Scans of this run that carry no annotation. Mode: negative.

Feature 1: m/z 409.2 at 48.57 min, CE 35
s (above 25% of base peak) | 361.3 / 362.3
m (5-25%) | 391.2 / 392.3
w (below 5%) | 379.3

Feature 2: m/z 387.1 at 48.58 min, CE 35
s (above 25% of base peak) | 225.2 / 341.2
m (5-25%) | 322.8 / 325.3 / 326.9 / 342.7 / 343.4 / 369.1
w (below 5%) | 315.3 / 359.4

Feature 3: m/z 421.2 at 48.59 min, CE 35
s (above 25% of base peak) | 161.1 / 259.0 / 289.2 / 293.2 / 375.2 / 377.2 / 383.2 / 403.2
m (5-25%) | 241.0 / 303.1

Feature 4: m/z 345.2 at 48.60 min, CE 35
s (above 25% of base peak) | 160.9
m (5-25%) | 101.0 / 143.0 / 183.1 / 285.2 / 327.1
w (below 5%) | 201.0 / 255.2 / 309.2 / 315.1

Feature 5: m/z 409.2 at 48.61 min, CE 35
s (above 25% of base peak) | 361.2 / 362.2
m (5-25%) | 391.2 / 392.2
w (below 5%) | 379.2

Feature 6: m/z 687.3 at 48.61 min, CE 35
s (above 25% of base peak) | 345.1
m (5-25%) | 445.5 / 524.3 / 525.5 / 596.6 / 597.2 / 643.3 / 645.6 / 657.3 / 669.2

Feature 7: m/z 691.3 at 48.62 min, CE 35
s (above 25% of base peak) | 345.1
m (5-25%) | 253.2 / 349.4 / 529.8 / 589.3 / 615.6 / 627.5 / 649.7 / 660.6 / 673.0

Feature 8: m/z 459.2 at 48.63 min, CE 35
s (above 25% of base peak) | 279.1
m (5-25%) | 369.2
w (below 5%) | 139.0 / 205.1 / 235.1 / 249.2 / 399.1 / 413.3 / 415.4 / 441.2

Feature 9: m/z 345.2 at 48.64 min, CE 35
s (above 25% of base peak) | 161.1
m (5-25%) | 101.0 / 143.0 / 183.2 / 285.1 / 327.2
w (below 5%) | 201.1 / 255.1 / 309.2 / 315.2

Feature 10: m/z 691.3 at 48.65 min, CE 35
s (above 25% of base peak) | 327.2 / 345.2
m (5-25%) | 283.0 / 315.2 / 349.4 / 551.1 / 570.5 / 631.2 / 647.1 / 673.5

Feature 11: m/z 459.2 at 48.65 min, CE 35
s (above 25% of base peak) | 279.1
m (5-25%) | 441.1
w (below 5%) | 139.0 / 178.9 / 205.1 / 249.1 / 369.3 / 413.2 / 415.3

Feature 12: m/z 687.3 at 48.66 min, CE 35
s (above 25% of base peak) | 345.3
m (5-25%) | 327.1 / 341.1 / 402.9 / 507.2 / 571.5 / 597.1 / 643.3 / 668.8 / 669.4

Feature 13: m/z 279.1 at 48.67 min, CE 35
s (above 25% of base peak) | 139.0 / 205.1 / 235.1 / 249.1
m (5-25%) | 167.9 / 169.0 / 189.0 / 217.2 / 261.1
w (below 5%) | 165.1

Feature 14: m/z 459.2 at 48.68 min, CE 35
s (above 25% of base peak) | 279.1
m (5-25%) | 139.0
w (below 5%) | 179.0 / 205.1 / 235.0 / 249.2 / 369.2

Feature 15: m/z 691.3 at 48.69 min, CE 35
s (above 25% of base peak) | 283.1 / 327.1 / 345.0 / 521.0 / 529.3 / 647.3 / 673.1
m (5-25%) | 349.0 / 493.5 / 620.4

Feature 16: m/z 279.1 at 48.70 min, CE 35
s (above 25% of base peak) | 139.1 / 205.2 / 235.1 / 249.1
m (5-25%) | 168.2 / 169.1 / 217.2
w (below 5%) | 261.2

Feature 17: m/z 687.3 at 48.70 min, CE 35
s (above 25% of base peak) | 345.2
m (5-25%) | 234.9 / 282.3 / 327.2 / 341.2 / 399.2 / 467.4 / 525.1 / 643.4 / 669.3

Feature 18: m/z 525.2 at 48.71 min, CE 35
s (above 25% of base peak) | 253.4 / 327.4 / 328.3 / 335.2 / 346.2 / 422.3 / 482.4 / 507.4 / 508.2 / 517.0

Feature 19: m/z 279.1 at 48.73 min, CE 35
s (above 25% of base peak) | 139.0 / 205.0 / 235.0 / 249.1
m (5-25%) | 169.0
w (below 5%) | 168.1 / 187.2 / 217.2 / 261.2

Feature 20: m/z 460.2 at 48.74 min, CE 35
s (above 25% of base peak) | 279.1 / 280.1
m (5-25%) | 139.0
w (below 5%) | 179.1 / 205.1 / 369.4 / 398.5

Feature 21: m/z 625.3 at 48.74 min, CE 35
s (above 25% of base peak) | 279.2 / 283.2 / 301.3 / 445.3 / 463.3 / 466.4 / 529.5 / 579.9 / 607.6
m (5-25%) | 345.1

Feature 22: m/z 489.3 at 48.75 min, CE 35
s (above 25% of base peak) | 309.3
m (5-25%) | 221.2 / 291.3 / 327.3 / 399.3 / 429.3 / 443.3 / 445.3 / 471.3
w (below 5%) | 233.1

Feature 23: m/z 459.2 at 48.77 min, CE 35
s (above 25% of base peak) | 279.1 / 280.2
m (5-25%) | 139.1
w (below 5%) | 179.1 / 249.2

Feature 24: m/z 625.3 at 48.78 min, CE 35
s (above 25% of base peak) | 278.7 / 279.3 / 283.1 / 301.4 / 345.1 / 445.4 / 462.2 / 463.2 / 565.5 / 606.3

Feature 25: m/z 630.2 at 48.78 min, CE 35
s (above 25% of base peak) | 468.4 / 494.3
m (5-25%) | 332.2 / 358.3 / 467.7

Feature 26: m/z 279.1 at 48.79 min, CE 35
s (above 25% of base peak) | 139.0 / 140.0 / 206.2 / 236.2 / 250.3
m (5-25%) | 169.0 / 169.9 / 205.2 / 249.5 / 262.2

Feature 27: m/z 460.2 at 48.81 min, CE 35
s (above 25% of base peak) | 279.1
m (5-25%) | 280.1
w (below 5%) | 139.0 / 179.0 / 205.1 / 249.1

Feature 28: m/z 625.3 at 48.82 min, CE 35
s (above 25% of base peak) | 279.0 / 301.1 / 327.0 / 345.2 / 463.4 / 529.1 / 579.7
m (5-25%) | 581.4 / 603.2 / 607.3

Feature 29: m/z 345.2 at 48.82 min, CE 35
s (above 25% of base peak) | 161.0 / 162.0 / 286.2 / 327.2 / 328.1
m (5-25%) | 113.0 / 183.1 / 285.2 / 301.0 / 310.1

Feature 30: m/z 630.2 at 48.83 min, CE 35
s (above 25% of base peak) | 468.3 / 494.3
m (5-25%) | 332.2 / 358.3

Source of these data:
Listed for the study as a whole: food metagenome, blank sample
MS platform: LTQ-FT (Thermo Fisher Scientific)
Run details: organism: food metagenome; food: Honey
Data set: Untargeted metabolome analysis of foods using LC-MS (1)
